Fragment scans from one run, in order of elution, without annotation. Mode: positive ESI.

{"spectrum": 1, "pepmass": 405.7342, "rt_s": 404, "masses": [167.050, 184.071, 276.146, 317.143, 335.156, 353.164, 354.161, 403.215, 403.246, 405.736], "heights": [226, 192, 999, 240, 489, 657, 222, 356, 250, 616]}

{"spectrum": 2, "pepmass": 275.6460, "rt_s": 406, "masses": [141.073, 154.967, 165.049, 174.096, 174.992, 175.063, 184.080, 219.118, 221.114, 222.209], "heights": [770, 770, 749, 833, 999, 874, 749, 895, 812, 749]}

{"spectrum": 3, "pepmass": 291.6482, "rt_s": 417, "masses": [81.073, 86.096, 104.106, 105.072, 112.989, 166.064, 184.075, 203.057, 227.076, 240.102], "heights": [236, 413, 216, 268, 263, 220, 999, 248, 216, 566]}

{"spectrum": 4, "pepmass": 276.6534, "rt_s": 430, "masses": [81.074, 95.086, 102.092, 123.124, 140.113, 149.003, 195.090, 203.112, 240.108, 253.147], "heights": [797, 999, 645, 619, 658, 569, 670, 607, 771, 835]}

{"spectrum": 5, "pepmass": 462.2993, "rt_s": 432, "masses": [123.048, 132.986, 290.283, 308.292, 355.073, 389.283, 419.281, 443.337, 444.300, 462.299], "heights": [54, 52, 158, 202, 49, 53, 62, 54, 49, 999]}

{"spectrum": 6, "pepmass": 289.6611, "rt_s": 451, "masses": [86.096, 104.110, 131.003, 170.920, 184.077, 240.102, 252.963, 258.001, 270.162, 272.968], "heights": [459, 439, 580, 554, 878, 999, 439, 439, 378, 405]}

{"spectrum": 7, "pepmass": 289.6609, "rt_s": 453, "masses": [104.109, 124.997, 184.075, 196.929, 197.936, 214.941, 237.994, 240.101, 257.007, 258.003], "heights": [544, 379, 999, 376, 270, 357, 364, 879, 278, 267]}

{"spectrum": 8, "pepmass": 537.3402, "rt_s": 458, "masses": [104.108, 184.074, 304.961, 350.256, 476.815, 534.352, 535.336, 535.391, 535.839, 537.343], "heights": [143, 127, 42, 47, 42, 112, 137, 46, 45, 999]}

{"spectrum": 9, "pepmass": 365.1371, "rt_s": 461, "masses": [97.099, 189.020, 195.034, 243.100, 279.204, 301.133, 309.225, 357.765, 363.257, 365.137], "heights": [23, 13, 19, 21, 15, 14, 13, 16, 51, 999]}

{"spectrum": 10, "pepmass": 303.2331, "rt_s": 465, "masses": [104.102, 105.069, 117.071, 119.084, 131.087, 136.935, 184.075, 274.166, 301.224, 303.233], "heights": [129, 226, 138, 220, 199, 132, 162, 171, 135, 999]}

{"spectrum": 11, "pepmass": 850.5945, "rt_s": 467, "masses": [104.108, 469.274, 471.285, 472.290, 528.343, 529.343, 530.361, 531.357, 532.344, 808.001], "heights": [340, 265, 623, 130, 659, 150, 999, 275, 134, 211]}

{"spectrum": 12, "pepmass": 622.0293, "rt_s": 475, "masses": [104.110, 125.991, 184.075, 204.974, 301.145, 329.960, 540.002, 619.402, 620.429, 622.033], "heights": [82, 73, 274, 57, 83, 58, 112, 81, 146, 999]}

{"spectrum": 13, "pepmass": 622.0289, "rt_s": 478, "masses": [104.106, 184.074, 192.067, 274.931, 283.019, 341.311, 540.007, 619.414, 620.372, 622.032], "heights": [131, 330, 74, 67, 100, 98, 109, 153, 99, 999]}

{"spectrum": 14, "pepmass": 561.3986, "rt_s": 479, "masses": [104.103, 184.073, 353.316, 364.259, 470.214, 499.284, 558.362, 559.136, 559.359, 561.400], "heights": [41, 60, 48, 38, 37, 85, 110, 46, 60, 999]}

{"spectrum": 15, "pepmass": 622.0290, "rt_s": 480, "masses": [184.073, 247.933, 290.925, 538.319, 540.006, 573.337, 619.310, 620.300, 620.364, 622.030], "heights": [274, 38, 45, 40, 51, 35, 218, 46, 61, 999]}

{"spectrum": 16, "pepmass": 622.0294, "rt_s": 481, "masses": [184.075, 208.963, 331.947, 349.152, 477.986, 499.358, 540.007, 619.309, 620.312, 622.028], "heights": [568, 75, 78, 77, 73, 76, 90, 494, 270, 999]}

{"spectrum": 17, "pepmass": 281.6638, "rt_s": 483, "masses": [86.096, 125.002, 177.160, 181.026, 184.073, 210.084, 240.031, 240.101, 245.105, 245.150], "heights": [225, 184, 82, 191, 937, 86, 112, 999, 81, 103]}

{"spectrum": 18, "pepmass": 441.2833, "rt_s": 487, "masses": [164.109, 169.100, 263.236, 264.238, 407.353, 419.817, 425.309, 430.813, 431.269, 441.278], "heights": [73, 84, 135, 73, 97, 71, 71, 100, 73, 999]}

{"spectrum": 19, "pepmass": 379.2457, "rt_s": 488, "masses": [187.076, 193.976, 264.260, 303.084, 320.145, 341.216, 363.335, 377.243, 377.269, 379.247], "heights": [73, 65, 82, 90, 72, 102, 67, 130, 215, 999]}

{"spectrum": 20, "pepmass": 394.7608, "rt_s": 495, "masses": [109.104, 158.040, 184.072, 210.969, 291.167, 299.672, 300.167, 392.188, 392.315, 393.204], "heights": [382, 257, 426, 393, 901, 999, 333, 295, 551, 459]}

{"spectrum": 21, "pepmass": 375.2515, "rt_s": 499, "masses": [77.006, 161.135, 221.152, 315.191, 317.249, 325.106, 350.689, 373.200, 373.232, 375.251], "heights": [135, 165, 224, 148, 114, 119, 123, 148, 116, 999]}

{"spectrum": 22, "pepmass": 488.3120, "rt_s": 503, "masses": [176.991, 178.004, 184.072, 427.262, 445.272, 446.274, 479.242, 485.287, 485.324, 488.310], "heights": [366, 67, 157, 73, 742, 245, 104, 75, 119, 999]}

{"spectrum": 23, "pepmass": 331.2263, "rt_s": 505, "masses": [90.046, 121.102, 147.117, 165.115, 171.123, 211.157, 212.128, 239.201, 261.187, 331.226], "heights": [102, 111, 124, 153, 113, 111, 111, 109, 113, 999]}

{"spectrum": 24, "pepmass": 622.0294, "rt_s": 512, "masses": [184.075, 245.940, 321.241, 378.713, 393.969, 477.992, 540.004, 619.442, 620.403, 622.030], "heights": [62, 65, 66, 72, 63, 79, 142, 230, 61, 999]}

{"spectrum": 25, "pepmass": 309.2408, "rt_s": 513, "masses": [105.069, 131.083, 159.120, 165.132, 177.171, 201.189, 218.870, 240.094, 262.995, 309.239], "heights": [103, 117, 206, 114, 114, 119, 160, 195, 111, 999]}

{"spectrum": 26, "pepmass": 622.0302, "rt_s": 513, "masses": [146.136, 184.076, 287.948, 367.175, 408.203, 540.008, 558.022, 619.425, 620.447, 622.033], "heights": [79, 196, 90, 90, 84, 289, 109, 222, 87, 999]}

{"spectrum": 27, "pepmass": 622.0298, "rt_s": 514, "masses": [104.108, 184.075, 309.246, 331.951, 333.234, 393.973, 558.023, 619.451, 620.419, 622.032], "heights": [68, 85, 74, 114, 64, 64, 75, 122, 95, 999]}

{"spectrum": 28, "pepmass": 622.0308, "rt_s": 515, "masses": [184.074, 221.154, 332.938, 393.971, 465.156, 540.009, 619.443, 620.385, 620.436, 622.032], "heights": [61, 42, 49, 58, 44, 122, 162, 42, 56, 999]}

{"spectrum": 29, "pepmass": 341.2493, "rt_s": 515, "masses": [107.086, 134.105, 144.086, 147.084, 149.108, 159.118, 171.117, 199.156, 307.264, 309.223], "heights": [999, 714, 687, 700, 947, 610, 714, 843, 700, 766]}

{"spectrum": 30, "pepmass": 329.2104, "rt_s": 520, "masses": [77.006, 97.066, 118.088, 136.123, 145.105, 197.073, 255.170, 309.174, 327.251, 329.211], "heights": [101, 64, 69, 65, 119, 65, 64, 85, 70, 999]}

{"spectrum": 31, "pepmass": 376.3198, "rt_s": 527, "masses": [95.085, 102.093, 117.073, 131.087, 139.036, 149.137, 150.100, 341.246, 343.266, 376.321], "heights": [76, 61, 41, 40, 37, 37, 41, 43, 53, 999]}

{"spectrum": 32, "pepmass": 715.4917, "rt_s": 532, "masses": [184.073, 357.240, 358.243, 381.241, 382.242, 383.253], "heights": [74, 228, 55, 999, 233, 118]}

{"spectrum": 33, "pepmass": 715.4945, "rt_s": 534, "masses": [184.077, 357.240, 358.242, 359.256, 381.241, 382.246, 383.253], "heights": [121, 328, 90, 49, 999, 244, 126]}

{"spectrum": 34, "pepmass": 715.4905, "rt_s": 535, "masses": [184.074, 357.241, 358.248, 381.242, 382.244], "heights": [109, 328, 102, 999, 234]}

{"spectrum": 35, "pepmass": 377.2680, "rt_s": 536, "masses": [129.069, 143.081, 161.137, 184.072, 195.122, 223.148, 267.215, 285.225, 375.186, 377.269], "heights": [176, 183, 251, 195, 355, 183, 205, 197, 195, 999]}

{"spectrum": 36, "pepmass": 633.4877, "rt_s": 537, "masses": [149.134, 183.116, 184.075, 195.117, 197.135, 201.152, 273.190, 317.247, 601.468, 633.487], "heights": [104, 119, 778, 137, 113, 108, 102, 146, 161, 999]}

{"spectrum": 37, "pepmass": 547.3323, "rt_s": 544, "masses": [263.048, 319.112, 320.113, 375.173, 376.174, 431.237, 432.238, 487.298, 488.303, 509.282], "heights": [603, 385, 81, 863, 190, 364, 86, 999, 372, 158]}

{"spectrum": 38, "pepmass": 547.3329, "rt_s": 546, "masses": [263.047, 319.111, 320.110, 375.174, 376.178, 431.234, 432.240, 487.299, 488.304, 509.282], "heights": [583, 427, 64, 947, 220, 275, 118, 999, 329, 153]}

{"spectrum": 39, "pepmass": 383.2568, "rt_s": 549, "masses": [121.102, 135.116, 139.112, 142.095, 173.136, 305.231, 323.256, 345.290, 367.142, 383.257], "heights": [25, 22, 16, 18, 18, 15, 17, 24, 17, 999]}

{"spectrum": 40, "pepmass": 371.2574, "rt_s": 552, "masses": [97.067, 105.071, 195.136, 243.216, 268.977, 331.312, 335.153, 345.249, 369.212, 371.261], "heights": [84, 65, 65, 65, 105, 116, 87, 70, 67, 999]}

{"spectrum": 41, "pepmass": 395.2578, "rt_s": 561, "masses": [216.915, 233.245, 242.181, 323.278, 329.167, 335.263, 359.297, 375.290, 377.211, 395.256], "heights": [33, 54, 37, 39, 70, 34, 54, 39, 38, 999]}

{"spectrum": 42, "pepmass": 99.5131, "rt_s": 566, "masses": [80.986, 88.004, 97.009, 98.006], "heights": [134, 833, 999, 179]}

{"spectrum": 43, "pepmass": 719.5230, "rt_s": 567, "masses": [184.075, 371.259, 372.263, 373.262], "heights": [392, 999, 250, 43]}

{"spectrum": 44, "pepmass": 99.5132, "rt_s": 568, "masses": [78.999, 88.006, 97.010], "heights": [316, 999, 790]}

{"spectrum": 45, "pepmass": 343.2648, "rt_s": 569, "masses": [79.055, 81.068, 117.070, 119.086, 131.081, 147.116, 171.118, 201.165, 311.240, 343.264], "heights": [151, 124, 155, 220, 127, 139, 120, 137, 187, 999]}

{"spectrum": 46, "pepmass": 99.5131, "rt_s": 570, "masses": [87.990, 88.004, 97.010, 98.008], "heights": [160, 999, 847, 185]}

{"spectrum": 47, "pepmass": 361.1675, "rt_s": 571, "masses": [140.985, 157.016, 201.003, 203.022, 211.027, 223.029, 229.038, 249.041, 359.255, 361.173], "heights": [277, 378, 333, 300, 252, 434, 380, 395, 867, 999]}

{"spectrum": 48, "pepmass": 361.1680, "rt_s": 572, "masses": [140.984, 191.003, 211.033, 213.003, 225.041, 229.042, 237.040, 263.057, 359.257, 361.171], "heights": [341, 304, 348, 213, 480, 308, 267, 287, 999, 992]}

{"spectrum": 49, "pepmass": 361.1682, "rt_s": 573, "masses": [157.015, 187.001, 189.011, 211.026, 223.029, 225.043, 229.038, 253.076, 359.256, 361.170], "heights": [145, 156, 163, 473, 430, 301, 298, 145, 673, 999]}

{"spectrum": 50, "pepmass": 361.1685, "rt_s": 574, "masses": [137.134, 181.017, 185.013, 214.011, 229.040, 239.035, 291.093, 303.233, 359.257, 361.166], "heights": [103, 91, 115, 119, 83, 92, 108, 96, 999, 285]}

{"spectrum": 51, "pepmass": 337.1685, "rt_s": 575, "masses": [157.016, 170.996, 184.988, 185.013, 189.007, 203.017, 225.041, 239.058, 335.151, 337.169], "heights": [64, 140, 69, 102, 171, 65, 88, 107, 74, 999]}

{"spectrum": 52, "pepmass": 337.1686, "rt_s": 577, "masses": [131.000, 154.965, 157.015, 185.013, 189.007, 191.001, 201.011, 225.043, 239.058, 337.168], "heights": [83, 64, 89, 128, 162, 73, 69, 128, 159, 999]}

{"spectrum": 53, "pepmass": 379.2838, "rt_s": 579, "masses": [111.067, 203.019, 233.093, 239.022, 270.130, 336.369, 337.202, 377.155, 377.326, 379.288], "heights": [142, 159, 152, 114, 126, 107, 187, 217, 999, 752]}

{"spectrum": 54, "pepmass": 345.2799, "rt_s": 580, "masses": [91.055, 97.103, 105.071, 119.085, 131.085, 145.104, 177.130, 187.150, 313.261, 345.279], "heights": [149, 189, 121, 199, 149, 133, 137, 147, 161, 999]}

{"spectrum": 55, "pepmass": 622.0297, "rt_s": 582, "masses": [117.046, 184.075, 184.231, 269.937, 289.943, 329.975, 450.240, 455.982, 540.014, 622.027], "heights": [56, 164, 48, 49, 50, 47, 47, 45, 51, 999]}

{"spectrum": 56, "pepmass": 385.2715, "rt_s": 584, "masses": [135.049, 150.986, 170.995, 176.148, 184.072, 217.058, 253.078, 263.067, 351.794, 385.270], "heights": [65, 56, 86, 82, 107, 56, 71, 66, 61, 999]}

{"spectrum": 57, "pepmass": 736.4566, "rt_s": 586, "masses": [125.003, 162.024, 165.092, 179.050, 184.075, 233.062, 308.095, 309.092, 734.570, 736.465], "heights": [70, 153, 799, 498, 850, 132, 999, 159, 190, 80]}

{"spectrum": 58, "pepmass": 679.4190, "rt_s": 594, "masses": [122.026, 165.095, 184.073, 219.174, 251.075, 325.203, 401.234, 676.472, 677.399, 679.418], "heights": [23, 20, 91, 19, 22, 17, 22, 19, 114, 999]}

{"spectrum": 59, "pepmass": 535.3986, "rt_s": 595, "masses": [339.252, 340.256, 341.260, 363.301, 364.298, 404.244, 519.402, 521.426, 533.380, 535.397], "heights": [424, 94, 49, 34, 27, 25, 72, 85, 133, 999]}

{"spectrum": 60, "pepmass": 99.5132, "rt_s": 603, "masses": [88.005, 89.002, 92.949, 97.010], "heights": [999, 138, 142, 280]}

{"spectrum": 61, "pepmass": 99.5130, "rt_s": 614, "masses": [79.999, 83.996, 88.006, 89.002, 97.010, 98.009], "heights": [153, 130, 716, 260, 999, 183]}

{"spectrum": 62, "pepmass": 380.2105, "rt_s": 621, "masses": [170.998, 174.992, 190.009, 190.999, 201.000, 339.191, 341.178, 357.196, 358.194, 359.193], "heights": [320, 309, 173, 140, 143, 999, 311, 966, 250, 473]}

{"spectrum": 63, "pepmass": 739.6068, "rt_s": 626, "masses": [124.999, 184.074, 381.299, 382.302], "heights": [52, 397, 999, 252]}

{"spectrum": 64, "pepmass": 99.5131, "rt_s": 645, "masses": [79.997, 88.004, 89.003, 97.010, 98.008], "heights": [75, 46, 217, 999, 82]}

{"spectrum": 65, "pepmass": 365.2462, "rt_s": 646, "masses": [122.036, 149.026, 184.076, 262.256, 280.154, 305.256, 313.182, 330.240, 363.284, 365.246], "heights": [34, 111, 115, 55, 43, 50, 50, 34, 39, 999]}

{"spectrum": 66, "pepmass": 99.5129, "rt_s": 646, "masses": [78.999, 83.998, 88.005, 92.950, 97.011, 97.907], "heights": [64, 194, 331, 77, 999, 46]}

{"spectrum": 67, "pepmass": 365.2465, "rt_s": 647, "masses": [109.102, 124.979, 147.121, 184.073, 197.100, 223.026, 232.105, 262.251, 363.282, 365.247], "heights": [15, 16, 18, 102, 19, 14, 16, 20, 24, 999]}

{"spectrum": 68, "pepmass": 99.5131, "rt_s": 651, "masses": [88.007, 89.003, 93.002, 97.010, 98.007], "heights": [999, 178, 169, 835, 502]}

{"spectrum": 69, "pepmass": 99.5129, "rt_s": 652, "masses": [78.996, 83.997, 88.006, 97.010], "heights": [164, 168, 650, 999]}

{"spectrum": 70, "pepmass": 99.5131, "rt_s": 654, "masses": [88.005, 88.501, 90.507, 97.010, 97.513, 99.513], "heights": [433, 109, 86, 999, 92, 266]}

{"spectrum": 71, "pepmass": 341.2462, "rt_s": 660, "masses": [133.070, 137.103, 184.073, 189.007, 236.237, 239.035, 285.277, 299.888, 335.150, 341.248], "heights": [58, 54, 123, 116, 54, 64, 69, 62, 52, 999]}

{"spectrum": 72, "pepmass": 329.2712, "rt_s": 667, "masses": [86.097, 125.001, 184.073, 185.082, 228.231, 236.240, 237.244, 264.268, 327.349], "heights": [46, 114, 999, 91, 41, 446, 95, 170, 68]}

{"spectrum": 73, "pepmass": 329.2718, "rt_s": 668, "masses": [77.006, 86.096, 125.001, 156.979, 184.075, 207.127, 236.235, 237.239, 257.266, 264.272], "heights": [64, 70, 107, 67, 999, 61, 528, 113, 68, 187]}

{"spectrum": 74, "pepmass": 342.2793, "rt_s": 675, "masses": [86.096, 125.000, 184.075, 185.076, 237.241, 262.255, 263.259], "heights": [53, 83, 999, 73, 41, 644, 185]}

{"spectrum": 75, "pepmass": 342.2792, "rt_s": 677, "masses": [125.001, 184.075, 185.077, 256.269, 262.255, 263.257, 342.276], "heights": [66, 999, 57, 57, 605, 109, 202]}

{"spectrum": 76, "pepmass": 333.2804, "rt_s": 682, "masses": [93.070, 109.102, 117.069, 135.114, 150.103, 161.132, 191.179, 203.181, 287.239, 333.278], "heights": [102, 102, 102, 122, 117, 119, 172, 115, 131, 999]}

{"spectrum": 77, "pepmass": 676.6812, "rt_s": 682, "masses": [184.074, 321.317, 338.343, 339.347], "heights": [639, 72, 999, 226]}

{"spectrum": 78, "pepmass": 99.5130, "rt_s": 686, "masses": [88.006, 97.010, 97.502, 99.513], "heights": [455, 999, 126, 918]}

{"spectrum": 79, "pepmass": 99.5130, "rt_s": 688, "masses": [78.997, 79.998, 84.947, 88.004, 88.076, 93.000, 97.011], "heights": [116, 215, 68, 638, 124, 119, 999]}

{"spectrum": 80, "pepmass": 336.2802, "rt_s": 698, "masses": [81.068, 86.098, 95.086, 125.002, 125.132, 184.075, 250.254, 251.260], "heights": [45, 41, 41, 128, 52, 999, 643, 51]}

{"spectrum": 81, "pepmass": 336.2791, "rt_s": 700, "masses": [86.097, 123.122, 125.002, 184.074, 185.077, 239.248, 250.256, 251.259, 264.272, 336.281], "heights": [85, 52, 120, 999, 163, 67, 534, 97, 68, 133]}

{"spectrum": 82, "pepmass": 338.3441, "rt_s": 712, "masses": [147.083, 174.133, 184.075, 184.995, 213.022, 294.131, 316.205, 321.314, 336.277, 338.344], "heights": [58, 67, 243, 68, 52, 65, 70, 98, 71, 999]}

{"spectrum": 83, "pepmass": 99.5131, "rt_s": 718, "masses": [79.001, 79.995, 88.005, 97.011, 98.000], "heights": [41, 44, 290, 999, 239]}

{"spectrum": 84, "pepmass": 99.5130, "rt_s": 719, "masses": [78.999, 84.949, 84.994, 88.006, 89.008, 90.003, 97.011, 97.997], "heights": [63, 71, 102, 993, 100, 125, 999, 80]}

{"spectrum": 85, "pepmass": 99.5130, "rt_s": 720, "masses": [88.005, 89.004, 97.011, 99.513], "heights": [999, 139, 676, 599]}

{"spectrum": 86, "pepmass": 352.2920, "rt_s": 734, "masses": [86.097, 125.002, 184.075, 185.078, 264.270, 265.273, 343.288, 343.789], "heights": [42, 81, 999, 68, 619, 122, 92, 44]}

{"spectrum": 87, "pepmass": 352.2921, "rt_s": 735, "masses": [125.000, 184.075, 185.078, 264.270, 265.272, 343.287], "heights": [96, 999, 72, 650, 142, 104]}

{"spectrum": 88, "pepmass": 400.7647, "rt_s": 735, "masses": [184.074, 294.162, 371.245, 371.749, 372.245, 380.251, 380.756, 389.258, 389.759, 390.259], "heights": [999, 171, 207, 116, 194, 334, 131, 886, 408, 360]}

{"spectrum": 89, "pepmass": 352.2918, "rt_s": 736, "masses": [125.001, 184.074, 185.078, 256.266, 264.270, 265.274, 343.289, 343.788], "heights": [82, 999, 59, 44, 621, 130, 95, 48]}

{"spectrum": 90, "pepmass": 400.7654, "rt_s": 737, "masses": [125.002, 184.075, 371.248, 380.253, 380.753, 381.253, 389.258, 389.758, 390.255, 390.758], "heights": [145, 999, 242, 442, 234, 155, 880, 350, 411, 166]}

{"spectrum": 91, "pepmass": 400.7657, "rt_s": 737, "masses": [184.075, 294.162, 371.248, 371.750, 380.248, 381.751, 389.256, 389.758, 390.255, 390.754], "heights": [999, 125, 186, 129, 327, 144, 833, 540, 298, 132]}

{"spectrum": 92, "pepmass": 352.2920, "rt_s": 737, "masses": [86.098, 125.001, 184.075, 185.079, 264.270, 265.273, 343.288, 343.788], "heights": [40, 85, 999, 69, 572, 137, 122, 42]}

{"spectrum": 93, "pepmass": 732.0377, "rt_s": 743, "masses": [184.074, 185.079, 521.263, 732.042], "heights": [999, 104, 49, 81]}

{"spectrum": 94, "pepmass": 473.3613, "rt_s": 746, "masses": [150.102, 422.203, 430.709, 441.336, 442.342, 471.359, 473.361], "heights": [42, 42, 45, 999, 333, 54, 621]}

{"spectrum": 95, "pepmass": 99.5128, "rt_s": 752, "masses": [78.998, 83.996, 88.004, 89.002, 97.010, 98.011], "heights": [106, 128, 531, 144, 999, 131]}

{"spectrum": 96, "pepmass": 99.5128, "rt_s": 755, "masses": [79.001, 83.996, 84.995, 88.004, 89.003, 97.010, 98.001], "heights": [124, 87, 171, 793, 223, 999, 139]}

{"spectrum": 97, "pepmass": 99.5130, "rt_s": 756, "masses": [79.002, 88.004, 89.004, 97.010], "heights": [358, 999, 266, 858]}

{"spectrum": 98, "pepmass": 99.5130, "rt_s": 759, "masses": [78.999, 88.005, 89.002, 96.917, 97.010, 98.009], "heights": [105, 645, 333, 134, 999, 82]}

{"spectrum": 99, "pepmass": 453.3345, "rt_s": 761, "masses": [164.984, 184.071, 187.038, 188.043, 227.205, 257.081, 294.160, 421.217, 450.712, 453.334], "heights": [51, 88, 722, 108, 93, 56, 65, 89, 59, 999]}

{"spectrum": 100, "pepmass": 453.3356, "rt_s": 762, "masses": [184.072, 187.036, 188.036, 205.041, 207.052, 216.016, 395.183, 430.195, 451.296, 453.334], "heights": [109, 474, 53, 44, 43, 47, 45, 53, 111, 999]}

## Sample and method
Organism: Homo sapiens
Mass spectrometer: maXis 4G
Preparation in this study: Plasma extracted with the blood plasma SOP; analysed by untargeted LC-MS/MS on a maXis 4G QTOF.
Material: blood plasma
Clinical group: healthy
Project: Nobel twin study blood plasma
